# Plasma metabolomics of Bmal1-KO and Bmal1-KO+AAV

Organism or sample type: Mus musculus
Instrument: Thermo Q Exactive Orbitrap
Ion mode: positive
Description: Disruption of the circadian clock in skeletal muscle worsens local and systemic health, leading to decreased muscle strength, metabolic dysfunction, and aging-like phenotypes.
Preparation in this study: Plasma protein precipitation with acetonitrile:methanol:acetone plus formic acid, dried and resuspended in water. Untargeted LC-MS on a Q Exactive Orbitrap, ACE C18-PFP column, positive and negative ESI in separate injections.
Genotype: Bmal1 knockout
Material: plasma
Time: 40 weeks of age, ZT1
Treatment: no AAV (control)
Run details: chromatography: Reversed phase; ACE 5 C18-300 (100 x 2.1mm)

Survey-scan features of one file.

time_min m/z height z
13.27 291.646 8.6e5 2
13.27 283.657 2.5e5 2
13.27 563.312 1.7e5 2
13.27 548.349 9.4e4 -
13.27 299.632 2.0e5 -
13.28 543.824 9.8e4 -
13.28 547.347 5.7e5 -
13.28 551.311 3.0e5 2
13.28 84.064 2.1e5 -
13.29 559.298 1.2e5 1
13.29 271.657 6.2e5 2
13.29 104.103 9.1e4 -
13.29 239.127 1.3e5 -
13.30 531.826 1.3e5 -
13.30 287.632 5.6e5 2
13.30 539.310 4.2e5 2
13.30 184.073 1.7e5 -
13.30 287.128 1.7e5 -
13.30 289.631 1.2e5 -
13.30 289.132 1.8e5 -
13.30 547.299 1.2e5 2
13.31 280.148 7.6e5 -
13.31 531.321 1.5e5 1
13.31 288.633 2.9e5 -
13.31 431.315 1.3e5 -
13.32 90.526 5.8e5 -
13.32 502.332 1.2e5 -
13.32 288.651 1.2e5 2
13.32 548.300 1.0e5 -
13.32 280.663 9.6e4 2
13.33 249.148 9.0e4 -
13.34 269.258 3.8e5 1
13.34 171.992 1.1e5 -
13.34 81.521 1.7e5 -
13.35 111.541 1.0e5 -
13.36 558.294 3.3e5 -
13.36 253.179 2.1e5 -
13.37 105.110 1.1e5 -
13.37 610.306 1.1e5 1
13.37 571.357 9.7e4 1
13.39 111.020 6.8e5 -
13.39 81.521 2.0e5 -
13.39 102.536 1.7e5 -
13.39 95.044 1.3e5 -
13.39 94.546 1.1e5 -
13.39 122.547 3.5e5 -
13.39 528.307 2.2e5 1
13.40 454.291 4.5e5 1
13.41 124.087 5.1e5 -
13.41 370.293 1.1e5 1
13.41 90.526 6.8e5 -
13.41 99.531 6.0e5 -
13.41 82.538 2.8e5 -
13.41 258.278 1.7e5 1
13.41 494.323 8.6e4 -
13.43 147.065 3.0e5 1
13.43 193.122 1.2e5 1
13.43 259.190 4.7e5 1
13.43 129.055 3.0e5 1
13.43 111.044 1.4e5 -
13.43 281.172 1.3e5 1
13.43 528.409 9.9e4 1
13.44 508.339 4.7e5 -
13.44 267.171 4.1e5 1
13.44 167.012 2.6e5 -
13.44 125.986 1.8e5 -
13.44 211.109 1.5e5 1
13.44 151.035 1.3e5 -
13.44 88.076 1.0e5 -
13.44 530.320 8.8e4 -
13.46 509.342 1.3e5 -
13.46 140.068 8.7e5 -
13.46 269.258 4.2e5 -
13.47 81.521 1.9e5 -
13.49 484.383 1.2e5 1
13.50 506.359 8.9e4 1
13.50 592.336 2.3e5 1
13.50 378.210 1.1e5 1
13.51 156.042 1.9e5 -
13.52 504.307 3.7e5 1
13.53 200.200 1.5e5 1
13.53 227.200 2.5e5 1
13.54 440.357 9.8e4 1
13.55 586.308 1.4e5 -
13.55 787.602 9.7e4 -
13.55 99.512 1.2e5 -
13.55 178.567 1.1e5 2
13.55 123.080 1.1e5 -
13.55 79.018 9.2e4 -
13.55 149.059 2.4e5 1
13.56 267.646 3.4e5 2
13.56 499.347 2.0e5 -
13.56 296.146 1.6e5 2
13.56 121.028 1.2e5 -
13.56 515.311 9.7e4 2
13.56 288.159 4.3e5 2
13.56 280.171 2.1e5 2
13.57 184.073 4.1e5 1
13.57 991.670 3.6e5 1
13.58 534.294 3.0e5 1
